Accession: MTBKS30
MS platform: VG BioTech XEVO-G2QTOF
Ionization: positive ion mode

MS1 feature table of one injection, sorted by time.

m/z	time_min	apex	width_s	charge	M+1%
148.058	3.06	1.7e2	10	-	-
171.993	3.06	1.4e2	6	-	-
181.049	3.10	4.4e2	9	-	-
209.152	3.10	3.0e2	7	-	-
498.194	3.10	2.5e2	6	-	-
461.225	3.10	2.4e2	8	-	-
191.141	3.10	1.9e2	14	-	-
920.248	3.10	1.6e2	8	-	-
353.088	3.12	4.7e2	11	-	-
965.251	3.12	4.0e2	7	-	-
705.211	3.12	1.3e2	8	-	-
451.151	3.12	1.4e2	4	-	-
148.049	3.14	5.6e2	10	-	-
426.237	3.14	5.4e2	3	-	-
398.200	3.14	2.7e2	5	-	-
474.255	3.14	2.1e2	5	-	-
427.163	3.14	2.0e2	4	-	-
354.100	3.14	1.4e2	9	-	-
596.172	3.16	5.3e2	5	-	-
788.229	3.18	2.2e2	6	-	-
517.128	3.23	1.8e2	9	-	-
182.989	3.23	1.5e2	7	-	-
495.219	3.24	3.2e2	7	-	-
773.210	3.25	2.0e2	8	-	-
301.132	3.26	3.1e2	5	-	-
449.214	3.26	2.8e2	4	-	-
325.075	3.26	1.6e2	7	-	-
443.123	3.27	3.3e2	4	-	-
307.011	3.27	2.6e2	2	-	-
97.028	3.27	1.9e2	3	-	-
517.139	3.27	1.7e2	14	-	-
408.186	3.27	1.5e2	5	-	-
115.039	3.27	1.4e2	4	-	-
456.075	3.28	5.6e2	4	1	39
449.232	3.28	1.8e2	6	-	-
182.982	3.28	1.5e2	15	-	-
259.089	3.28	1.3e2	4	-	-
145.050	3.29	2.9e2	4	-	-
409.186	3.29	2.7e2	2	-	-
127.039	3.29	2.7e2	3	-	-
163.059	3.29	2.6e2	8	-	-
416.706	3.29	2.6e2	4	-	-
170.080	3.29	1.8e2	2	-	-
403.148	3.29	1.4e2	2	-	-
427.118	3.29	1.3e2	4	-	-
949.273	3.30	5.1e2	4	-	-
355.096	3.30	2.2e2	7	-	-
171.993	3.30	2.1e2	5	-	-
85.028	3.30	1.6e2	3	-	-
206.081	3.31	2.5e2	5	-	-
146.062	3.31	1.6e2	2	-	-
302.121	3.31	3.6e2	3	-	-
410.034	3.31	3.2e2	3	1	37
127.074	3.31	2.3e2	7	-	-
140.067	3.31	1.4e2	3	-	-
182.080	3.32	5.7e2	2	-	-
128.950	3.32	3.4e2	9	-	-
950.268	3.32	2.0e2	4	-	-
220.062	3.32	1.9e2	3	-	-
140.072	3.32	1.9e2	4	-	-
183.100	3.32	1.5e2	7	-	-
156.966	3.32	1.4e2	3	-	-
223.130	3.32	1.4e2	2	-	-
194.052	3.32	1.4e2	4	-	-
627.305	3.32	1.3e2	4	-	-
307.091	3.33	2.8e2	7	-	-
308.092	3.33	1.8e2	4	-	-
410.026	3.33	1.8e2	4	-	-
207.065	3.33	3.7e2	3	-	-
391.081	3.33	3.6e2	4	-	-
343.175	3.33	1.5e2	5	-	-
375.072	3.33	1.5e2	4	-	-
481.179	3.36	1.8e2	3	-	-
171.023	3.36	1.7e2	5	-	-
199.986	3.36	1.4e2	3	-	-
197.118	3.36	3.4e2	5	-	-
130.967	3.36	2.6e2	4	-	-
502.261	3.36	2.5e2	2	-	-
129.057	3.36	1.7e2	4	-	-
127.113	3.36	1.7e2	4	-	-
202.953	3.36	1.6e2	8	-	-
133.099	3.37	2.8e2	5	-	-
169.975	3.37	2.2e2	4	-	-
389.155	3.37	2.0e2	2	-	-
181.126	3.37	1.6e2	6	-	-
403.109	3.37	1.3e2	1	-	-
624.289	3.37	3.8e2	3	-	-
347.121	3.37	1.9e2	4	-	-
207.141	3.37	1.9e2	3	-	-
536.256	3.37	1.9e2	5	-	-
167.108	3.37	1.8e2	5	-	-
377.139	3.38	1.7e2	2	-	-
181.122	3.38	1.3e2	4	-	-
133.102	3.39	4.4e2	3	-	-
758.216	3.39	2.0e2	4	-	-
167.144	3.39	5.7e2	3	-	-
110.020	3.39	3.8e2	6	-	-
130.966	3.39	3.6e2	16	-	-
606.274	3.39	2.0e2	4	-	-
154.990	3.39	2.0e2	5	-	-
